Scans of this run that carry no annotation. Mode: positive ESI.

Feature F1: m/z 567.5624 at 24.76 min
195.0755 4
204.1803 5
267.2159 7
283.2910 98
284.2744 100
285.2930 91
286.2649 22
323.2673 6
346.3650 5
395.3636 10
409.2881 6
421.4648 7
433.3600 5
435.4106 16
463.3277 5
467.2586 8
479.4076 6
493.6036 18
495.5255 41
505.4076 4
506.4218 6
507.4431 22
509.3842 11
523.3475 5
531.5827 6
535.3959 9
549.4971 51
550.4621 6

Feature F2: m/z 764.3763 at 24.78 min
183.9773 12
380.0685 11
408.2944 13
465.4084 15
481.3297 15
483.1384 61
545.4470 14
547.3388 15
577.5194 20
579.7174 100
593.8417 20
605.7828 33
622.7181 11
623.5604 35
646.6749 12
664.6418 14
665.5258 27
666.7072 18
686.6160 12
690.5197 33
701.9342 32
704.6994 17
709.4689 12
720.6445 20
728.6165 12
745.8076 30
746.6505 48
747.8136 16

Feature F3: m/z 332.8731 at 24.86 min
121.0901 4
134.9889 3
149.1341 3
163.0639 4
177.1223 7
179.1803 3
187.1628 3
191.1949 6
203.1705 3
205.2554 10
206.2174 5
217.1903 11
218.2470 3
219.2647 4
231.1958 4
232.1728 4
233.2584 2
235.2154 3
250.2722 4
262.3009 5
263.2596 3
277.2476 3
287.2917 4
297.3311 16
298.2965 12
314.3152 7
315.2872 100
316.2744 48

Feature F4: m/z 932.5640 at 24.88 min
437.6797 9
451.2206 6
553.4618 8
595.3609 13
620.5080 5
649.4999 19
650.7272 70
651.5140 100
652.2701 8
655.3870 25
663.5268 6
675.4648 8
723.6125 8
741.7111 15
746.7802 9
754.0115 8
783.0827 7
802.0354 9
810.8905 12
815.4594 5
834.7106 17
845.6308 17
847.4381 9
859.4243 5
868.7131 12
872.5054 7
896.8450 8
914.9860 37

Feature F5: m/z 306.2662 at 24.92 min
149.0855 1
155.9890 2
161.0793 2
163.1508 2
165.9504 3
168.1458 4
170.1643 3
173.2133 4
175.0809 2
177.1951 4
182.2069 1
187.2298 4
189.2022 2
191.2235 4
193.1942 2
194.0774 3
196.1915 5
204.1732 2
205.1830 6
209.9979 4
212.2262 2
222.1783 2
226.2556 4
233.1695 2
247.2394 2
271.2842 33
289.2560 100
290.0153 2

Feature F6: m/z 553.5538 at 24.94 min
247.2211 1
248.2270 2
249.2766 1
265.1745 2
266.3134 3
270.2319 28
271.2245 53
272.2335 27
282.2377 49
283.2319 100
284.2119 55
284.8249 2
493.5746 1
535.4329 3
536.4891 1

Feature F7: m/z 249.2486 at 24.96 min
95.9929 14
108.0786 14
109.0966 11
110.1161 25
111.0523 10
121.0831 11
122.0655 48
123.0871 30
124.0150 26
135.0479 26
136.0428 100
137.1315 51
149.1406 25
150.1660 94
151.1515 91
152.0840 25
153.0992 31
163.0988 21
164.1670 92
165.1174 79
166.1360 36
176.0687 15
177.1136 15
178.1566 54
179.1622 45
193.1556 78
207.1893 33
231.2447 47

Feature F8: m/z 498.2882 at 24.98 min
212.1868 1
216.9550 100
244.0936 2
268.3043 3
273.2557 2
282.2009 2
287.2588 2
304.2215 10
326.2778 3
340.1925 2
343.3083 2
345.2927 2
354.3787 2
358.0298 5
366.2808 2
368.2111 2
410.3041 2
420.4131 2
424.4361 2
435.6622 2
436.3926 2
438.4160 6
440.3566 2
442.2544 3
456.3199 2
471.2235 3
480.4426 20
481.4317 17

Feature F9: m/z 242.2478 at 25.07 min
74.0821 2
85.9535 6
88.0383 13
89.0549 2
95.1273 4
102.0573 4
123.1431 3
128.0457 4
139.1614 4
146.0824 6
150.1420 6
155.0374 5
165.1272 7
167.1074 2
169.0235 6
171.1679 4
173.2191 14
179.1653 5
182.1764 19
183.1011 11
185.0385 8
200.1356 9
200.8621 2
205.2438 3
206.2505 2
215.1365 7
224.1728 67
225.1648 100

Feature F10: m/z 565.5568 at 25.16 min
247.2032 1
248.1875 2
249.1873 1
265.2437 2
266.2296 3
267.2596 2
282.2650 55
283.2601 100
284.2312 56

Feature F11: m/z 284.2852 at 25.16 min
97.1088 1
112.1282 1
129.1032 2
136.1517 2
139.0873 1
143.1723 2
150.1668 2
151.1437 2
152.1304 1
157.1161 1
164.1102 3
171.2101 2
172.1179 1
178.1648 1
179.1511 2
185.1729 2
186.1379 2
199.2026 2
200.1670 1
213.2088 1
214.2282 2
227.2403 1
228.2660 2
247.2488 6
248.2894 12
249.2764 51
266.3209 20
267.2739 100

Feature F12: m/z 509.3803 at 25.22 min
104.1068 18
105.1101 1
124.9997 2
166.0621 1
181.0260 6
184.0733 8
240.0996 8
241.1024 1
437.3246 2
509.3803 100

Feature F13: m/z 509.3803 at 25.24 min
180.9635 51
184.0734 16
197.1248 6
227.2035 7
228.1480 39
240.0947 47
241.1011 11
282.3147 59
347.3221 8
351.2990 7
379.3813 6
391.2100 6
407.4852 7
421.5162 7
435.4810 10
437.5062 24
438.4040 6
446.4410 20
447.6531 7
449.4237 67
451.4272 20
463.5103 12
464.3517 16
473.4090 13
474.3498 7
491.4732 100
492.5548 41
500.6802 7

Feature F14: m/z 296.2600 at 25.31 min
123.1231 2
137.1266 1
156.1929 1
165.0803 1
170.1744 2
179.1929 2
184.1382 2
195.2045 1
198.2243 2
212.2326 2
233.2272 3
240.2805 1
243.2277 4
261.2461 12
265.3333 2
278.2747 16
279.2399 100
280.2665 2

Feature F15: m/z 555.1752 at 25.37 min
227.2262 3
272.3066 21
283.2682 15
284.3293 23
295.2091 2
299.3662 3
307.3384 2
313.2517 2
337.3771 3
367.1785 3
370.4579 3
372.2735 4
415.4390 3
423.3500 3
466.5043 3
467.4128 4
480.4998 2
494.5857 3
495.4978 8
497.0448 5
509.5105 6
520.6228 2
523.5723 3
536.6687 8
537.4925 100
538.4900 64
539.1105 3
547.0914 8

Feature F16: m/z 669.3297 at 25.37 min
96.1290 1
126.8860 1
175.0152 2
181.0261 20
189.0311 3
227.0461 4
241.0578 1
245.0937 8
257.0552 2
283.1087 13
295.1101 1
297.1235 2
313.1198 32
327.1350 2
339.1716 2
353.1893 2
369.1824 100
383.2003 2
427.3132 1
478.4395 1
489.9869 1
501.1452 3
557.2063 50
613.2681 82
669.3309 34

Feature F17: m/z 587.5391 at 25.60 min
305.2584 8
306.2778 40
307.1554 18
325.3132 11
343.3180 12
361.2560 8
434.2963 25
442.4189 8
443.2360 9
447.0674 58
473.4078 14
482.3737 13
499.5041 8
502.1266 19
503.3215 17
515.2854 14
527.2254 22
528.3626 16
529.3917 15
530.4473 61
531.4019 100
532.3354 19
551.3052 11
552.5693 18
556.5466 10
557.7455 8
569.4741 85
570.5323 54

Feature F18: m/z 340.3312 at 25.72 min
83.0586 6
126.1078 7
134.9947 8
139.0989 4
172.0458 5
179.0683 12
200.0448 6
228.2455 12
235.1151 5
242.1480 13
248.2756 13
251.2919 5
253.1060 7
265.2904 7
269.0762 7
283.1855 7
284.2756 14
296.2434 9
297.2854 7
298.2289 9
304.3591 11
305.2334 7
309.2391 57
310.3358 8
320.9354 4
322.3684 100
323.3354 18
324.9298 9

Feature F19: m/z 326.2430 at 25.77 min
88.0873 10
107.1003 2
110.1171 3
127.0870 4
137.1444 3
143.0359 4
152.9981 2
175.1383 2
181.1693 3
182.1813 3
191.1515 2
195.1198 2
198.1320 5
208.2291 4
209.2342 2
224.2508 6
251.0587 33
252.0810 2
253.1454 3
254.2894 3
255.2455 5
266.1044 3
280.2662 4
281.3251 11
283.2804 3
291.1869 4
308.3196 100
309.3594 38

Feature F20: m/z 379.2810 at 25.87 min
95.0993 4
109.0826 7
123.1114 6
151.1441 7
153.0224 5
159.1617 3
187.2338 9
205.2416 6
211.1113 4
221.2007 4
225.1848 3
229.1836 6
233.1559 4
243.2902 4
264.1472 3
265.3233 7
268.2888 4
277.2750 7
319.3951 4
320.3169 23
321.3273 10
323.3801 7
333.3843 7
336.3270 4
345.1552 3
351.3811 8
361.4223 100
362.3641 13

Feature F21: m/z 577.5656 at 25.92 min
173.1318 3
198.2530 3
239.1897 3
261.2133 2
265.3230 5
270.2000 9
273.2927 4
282.2175 25
291.3317 8
296.2311 60
299.2540 2
308.2820 100
309.2489 3
356.9064 3
360.2056 5
415.1024 2
489.4532 4
493.3161 3
515.4466 2
517.5681 7
518.4518 3
532.6174 3
541.7149 3
542.6706 7
559.4931 53
560.5952 24
561.5533 5
569.1520 20

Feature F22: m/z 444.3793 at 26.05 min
101.1343 14
136.8340 14
155.9259 13
159.0524 12
165.8157 13
176.9926 100
206.0232 16
248.0152 12
274.9095 18
326.2464 14

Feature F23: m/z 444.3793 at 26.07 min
177.0126 60
185.0248 11
221.0495 10
237.2211 14
297.3445 11
312.3616 13
323.1847 24
326.2892 9
327.2966 11
328.3788 11
336.7385 9
360.3166 9
365.3447 20
370.3166 14
371.1858 9
383.3579 19
384.2708 21
385.3199 20
386.3488 45
398.4415 16
399.4874 56
400.2366 9
402.3583 14
409.3065 17
412.2611 9
426.3314 79
427.3456 100
429.1653 78

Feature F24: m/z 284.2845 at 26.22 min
110.1237 1
112.0462 1
115.0877 2
129.0686 1
136.1094 2
137.0233 1
138.0672 2
151.0457 2
156.0570 1
157.1566 2
164.1708 2
165.1744 2
171.1798 2
178.1401 2
185.2208 1
186.1735 2
192.1922 1
193.2111 2
199.2023 1
200.2101 2
213.2046 1
214.2198 2
228.2063 2
247.2287 6
248.2609 9
249.2227 49
266.2520 19
267.2466 100

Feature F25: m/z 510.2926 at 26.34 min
167.9185 10
449.2939 100
450.4445 1
467.4426 1
492.5681 4
493.5596 2

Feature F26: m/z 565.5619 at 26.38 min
184.9842 2
261.2780 3
270.2448 43
279.2693 3
282.2124 27
283.2557 41
284.2184 18
295.2921 3
296.2542 100
371.1463 2
477.2017 2
505.3558 4
507.5415 2
512.2665 1
520.4849 2
521.2058 2
523.2614 2
529.2872 1
547.4742 11
548.4781 12

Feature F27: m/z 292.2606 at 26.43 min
101.0958 3
111.0692 5
123.0511 14
124.0687 9
125.1019 5
135.1357 4
139.1485 4
151.0992 5
161.1171 4
165.2094 9
170.1013 4
191.1787 16
193.2198 12
197.1977 8
205.1609 6
209.1806 7
217.2757 4
219.1341 9
230.1948 4
233.2154 5
235.2189 10
237.1228 6
249.2243 7
251.1049 4
257.2223 4
275.3202 100
276.2415 11
277.2109 26

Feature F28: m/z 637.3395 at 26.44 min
147.1170 1
165.0313 14
229.0991 3
239.0836 2
241.0629 7
297.1252 12
337.0239 4
353.1880 100
393.0866 10
469.1144 2
469.1519 2
525.1657 17
525.2288 21
581.0529 1
581.2188 34
581.2906 81
581.4747 1
637.3430 100

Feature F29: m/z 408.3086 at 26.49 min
220.1674 13
221.1273 79
222.2299 25
247.1332 3
248.2228 5
249.2164 19
250.1669 94
251.1880 2
266.1359 59
294.2712 6
295.2458 2
307.2623 2
326.2460 6
346.3376 2
348.3241 6
349.3278 7
350.2726 2
351.3228 3
352.2563 5
362.3261 64
363.2419 100
364.3882 2
372.4079 5
380.4550 3
390.3316 44
391.3946 29
400.2828 3
406.3180 18

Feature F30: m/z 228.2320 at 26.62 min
88.1142 11
95.0872 5
102.1178 10
109.1092 2
115.0692 6
116.0986 3
121.0861 2
130.0302 3
133.1180 2
137.0919 2
140.1573 1
147.0301 4
149.1242 1
156.1657 3
164.9629 2
168.0593 6
170.1804 7
172.1393 4
175.1279 34
186.0856 7
191.1636 3
192.1254 10
193.1106 100
200.2195 1
210.2419 46
211.1369 92
211.9136 2
213.2108 3

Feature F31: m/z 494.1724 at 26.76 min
217.0969 3
255.2824 4
266.1844 2
304.2524 4
307.1083 3
340.4204 6
349.3576 3
355.4325 4
375.3559 4
377.3878 3
409.2231 8
411.3114 3
422.4035 6
430.4271 3
432.6510 4
433.4406 9
434.3195 4
435.4175 4
436.4716 13
438.3344 4
445.5081 3
448.5273 9
449.3486 5
459.5630 4
475.5155 45
476.3701 100
477.3227 15
479.7191 3

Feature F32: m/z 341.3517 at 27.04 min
91.0575 5
95.0377 3
109.1009 6
128.9536 57
143.8378 4
154.8753 4
271.2821 8
283.7529 4
324.9864 100
325.0996 5
325.9869 39

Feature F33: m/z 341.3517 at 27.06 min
85.0862 8
97.0191 9
136.9368 14
164.9462 6
169.0134 12
181.1142 8
183.1056 8
200.0091 8
208.2343 8
211.0998 10
215.1270 13
231.1317 7
245.2372 6
253.1734 19
255.2592 7
267.3251 22
283.1952 31
287.2503 9
296.3481 11
299.2452 6
300.3508 16
306.3168 15
313.2959 38
323.3289 100
324.3290 38
325.1128 80
325.9167 15
326.8022 9

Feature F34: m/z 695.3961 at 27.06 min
94.9585 6
95.0743 7
102.1278 17
107.1412 6
114.0231 7
130.9869 6
159.8694 6
315.2344 8
339.4138 7
412.2426 8
581.2862 16
637.3430 100
695.3919 35

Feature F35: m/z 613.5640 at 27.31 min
133.9195 3
219.1865 3
311.2509 2
356.1054 3
357.0698 9
358.0695 3
358.9932 3
378.1955 2
439.4751 4
466.5130 4
471.8629 4
475.4626 6
502.3915 9
528.0428 5
529.2548 3
535.5234 2
537.2244 2
540.3614 5
553.4117 5
555.4497 5
556.6614 3
571.2749 6
580.3132 3
582.1075 4
595.6925 12
596.5024 100
597.4984 7
606.0058 3

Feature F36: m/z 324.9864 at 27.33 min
95.0956 7
97.0529 5
109.0796 6
111.0382 4
122.9248 6
125.0950 5
137.1334 7
139.1320 3
141.1034 5
149.1332 7
151.1551 3
165.1909 3
167.1518 4
179.0870 3
185.0700 5
191.2229 3
195.1060 3
233.0347 3
249.2870 6
265.2282 11
266.2718 4
269.2197 5
278.3449 3
279.2297 6
283.3197 4
296.3441 5
306.3114 16
307.3461 100

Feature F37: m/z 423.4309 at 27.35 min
139.0069 3
140.0365 100
141.0283 3
151.1838 3
231.1776 2
233.1574 3
259.2010 2
265.1966 2
281.2342 3
297.1281 2
301.2356 2
307.3547 2
309.1034 2
333.3354 2
349.4203 15
351.2374 3
361.3647 3
363.3381 8
365.2485 3
366.3965 4
367.3055 3
377.3210 4
381.3493 2
387.3668 5
393.4686 2
405.3673 65
406.3901 11
415.0499 5

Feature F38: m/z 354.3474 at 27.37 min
103.1407 66
137.1599 3
138.1756 2
140.1014 2
153.0379 3
165.0872 2
175.1248 18
191.1736 3
203.1900 2
208.9733 2
226.2274 3
232.1382 2
250.2408 5
264.3300 4
265.3008 5
267.0556 10
269.1806 2
270.2259 3
285.0341 7
291.2413 3
294.2747 13
296.2815 4
298.2377 3
299.1519 2
319.3448 17
327.0639 3
336.3691 100
337.3325 51

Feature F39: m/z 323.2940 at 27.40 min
95.0852 22
97.1010 11
109.1009 30
111.1166 10
113.0596 52
123.0803 20
123.1167 38
127.0754 18
137.0960 23
137.1327 31
141.0910 14
151.1118 11
151.1482 29
155.1067 25
165.1275 11
165.1643 14
169.1223 10
179.1426 10
179.1787 11
183.1379 12
193.1587 10
197.1531 15
211.1698 10
221.1895 12
239.2012 10
277.2889 28
305.2837 30
323.2924 100

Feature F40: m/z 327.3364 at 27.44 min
97.1083 4
109.1200 5
111.0973 3
123.0715 4
133.1333 4
165.1178 4
175.0208 9
221.2174 5
231.1148 3
233.2513 3
243.1751 4
251.0260 72
251.9624 4
253.2298 11
263.2472 5
267.2635 17
270.2722 3
271.2530 9
281.1206 17
282.3515 25
283.1648 5
285.3101 4
292.3469 14
299.3447 81
309.3303 100
310.3040 25
311.2887 3
319.9275 4

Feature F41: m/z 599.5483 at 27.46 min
203.0877 16
247.1536 13
250.0906 14
311.3785 27
318.3630 14
387.0370 14
405.4326 19
407.4201 19
426.3276 17
434.5052 13
445.4492 19
471.2312 23
513.7913 16
514.4103 46
515.4951 30
517.2017 14
523.5664 13
539.3250 43
541.4192 30
543.3315 15
551.1032 13
556.2682 38
557.5797 19
564.6801 35
581.4820 100
582.4542 94
583.3491 18
591.3407 44

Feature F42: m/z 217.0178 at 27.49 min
102.0116 1
111.0438 8
133.1346 1
155.0703 28
157.0530 1
173.0809 21
175.1114 3
189.1282 2
199.0964 4
199.9631 1
217.0180 100

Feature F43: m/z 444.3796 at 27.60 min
146.9978 5
165.9672 4
223.0651 5
231.0195 7
235.2386 8
246.0098 7
261.1715 5
278.2489 5
281.1194 7
300.3686 23
311.3375 34
326.8365 12
339.2546 8
340.3146 12
359.2051 9
367.2131 11
384.2047 8
385.1161 7
387.3417 5
388.2921 20
398.2784 5
399.4470 18
400.4373 7
402.2213 7
426.4085 100
427.3513 58
429.0965 84
435.4330 6

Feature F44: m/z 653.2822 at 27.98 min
99.0260 1
329.0969 9
352.9998 1
369.1816 1
385.1602 4
409.0629 7
465.1261 1
485.0925 1
541.1567 36
597.2193 100
653.2822 77

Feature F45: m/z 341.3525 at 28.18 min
97.1150 3
109.0885 4
115.0477 2
137.0525 3
138.1776 2
203.2569 2
207.1573 4
213.7771 2
231.2656 3
237.0816 3
239.2722 3
243.2272 5
245.8410 3
247.0515 2
250.2742 3
257.1032 9
265.2437 3
267.3033 17
271.2104 2
281.2556 20
285.3029 4
305.3111 10
309.3154 2
313.3636 28
323.3736 100
324.3902 25
325.0514 4
326.0977 2

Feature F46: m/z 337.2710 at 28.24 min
95.0850 3
97.1011 4
109.1008 5
111.1166 3
123.1171 4
137.1316 3
151.1487 2
192.1114 2
268.8187 2
282.0441 2
307.2804 3
318.7302 2
337.2718 100

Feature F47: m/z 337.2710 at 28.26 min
95.0438 9
109.1463 4
111.0962 6
113.0602 4
123.1557 12
133.1277 6
137.1408 8
139.0735 6
151.1359 12
163.1650 4
165.0653 9
169.1375 4
197.1702 4
207.1139 4
225.2111 7
233.2148 6
235.2245 7
246.2734 4
247.2996 8
275.8112 5
277.2343 15
279.1516 21
281.3022 7
283.2573 41
291.3099 13
301.3757 32
307.3708 86
319.3049 100

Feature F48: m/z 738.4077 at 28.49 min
213.0773 5
391.2915 2
433.2706 1
530.3558 5
532.4104 2
533.5544 1
537.6126 1
545.5402 2
548.3710 100
549.3884 16
579.5276 1
585.3024 1
608.6213 3
640.7496 2
647.7242 2
651.5297 3
653.4093 3
654.2995 1
657.5792 2
677.4717 2
678.6503 2
679.3890 2
681.3057 2
682.9262 2
719.7873 3
720.4879 11
721.5768 3
723.4692 2

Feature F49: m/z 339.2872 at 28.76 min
92.9399 3
95.0475 8
111.0519 5
123.0671 9
125.0163 6
137.0786 3
138.9426 3
155.0865 4
161.0947 5
170.1469 5
179.2106 6
222.1886 5
233.2526 4
241.2880 7
247.2966 8
251.2231 13
254.0601 21
255.1664 10
277.1890 7
279.0174 7
280.3369 6
283.2871 11
293.1696 5
297.1989 3
298.0028 4
303.2408 19
321.1549 100
321.7643 10

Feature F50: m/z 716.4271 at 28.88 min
150.9847 2
191.1248 7
207.0995 50
285.1662 17
345.2503 3
398.0927 3
410.1265 100
429.9087 3
431.5013 4
433.1307 2
466.0973 4
470.5613 4
508.4247 8
510.3596 6
546.2245 5
548.1360 36
574.3016 3
604.4056 10
616.6530 3
629.2591 3
631.2253 7
642.5275 5
654.4047 5
657.5028 4
659.4067 7
660.4467 24
698.5573 16
699.5862 22

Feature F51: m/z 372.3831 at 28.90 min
109.1063 3
129.0054 5
133.0149 2
195.2366 3
241.1806 4
255.3198 3
260.2031 7
267.1895 3
282.1716 5
283.2810 8
286.8828 5
288.1975 3
291.3013 3
296.3050 100
297.3370 21
300.3621 38
309.3440 3
312.2696 3
314.0884 4
316.2759 4
329.1026 11
330.0697 13
331.0648 4
346.2435 5
354.3107 58
355.2343 32
356.1580 39
357.1859 9

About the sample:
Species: Homo sapiens
MS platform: LTQ Orbitrap Velos
Study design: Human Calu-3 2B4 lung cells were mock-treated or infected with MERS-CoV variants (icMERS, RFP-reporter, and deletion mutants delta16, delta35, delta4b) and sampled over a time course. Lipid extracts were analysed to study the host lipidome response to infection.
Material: Calu-3 2B4 cells
Treatment: MERS-CoV delta35 mutant infection
Time: 12 hours
Method: lipidomics, positive mode
Study: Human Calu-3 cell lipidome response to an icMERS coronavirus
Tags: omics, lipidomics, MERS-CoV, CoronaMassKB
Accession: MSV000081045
